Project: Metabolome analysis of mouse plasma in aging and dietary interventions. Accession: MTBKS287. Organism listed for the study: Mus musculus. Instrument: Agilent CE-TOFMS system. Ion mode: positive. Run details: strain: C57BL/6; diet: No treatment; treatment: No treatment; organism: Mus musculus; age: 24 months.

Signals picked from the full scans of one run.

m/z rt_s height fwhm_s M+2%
68.071 904 2.6e3 5 -
66.230 904 8.5e3 8 -
66.823 905 3.7e3 8 -
66.738 906 4.0e3 7 -
97.172 906 3.8e3 10 -
66.437 906 5.6e3 5 -
67.257 907 2.9e3 5 -
64.980 907 2.6e3 4 -
67.437 907 2.4e3 5 -
66.033 908 8.6e3 9 -
161.054 908 2.6e3 5 -
104.071 908 5.4e3 5 -
67.337 909 2.7e3 5 -
66.385 910 6.0e3 3 -
101.009 912 2.2e3 10 -
165.063 912 7.0e3 69 -
377.323 912 2.8e3 5 -
203.084 912 2.2e3 11 -
66.254 913 7.5e3 8 -
84.960 913 3.0e3 68 -
369.295 914 4.0e3 5 -
202.183 914 2.7e3 7 -
66.343 915 6.8e3 4 -
369.302 915 4.4e3 79 -
67.465 915 2.4e3 5 -
421.354 916 2.4e3 107 -
51.106 916 2.4e3 56 -
66.277 916 7.3e3 4 -
165.014 917 2.5e3 31 -
165.008 918 2.8e3 6 -
67.219 918 3.0e3 9 -
66.903 920 3.3e3 5 -
457.346 920 2.7e3 8 -
66.700 920 4.3e3 12 -
197.229 920 2.3e3 15 -
267.228 920 2.2e3 6 -
297.245 921 2.7e3 8 -
83.150 922 2.5e3 3 -
67.361 922 2.4e3 7 -
116.986 923 5.1e3 14 -
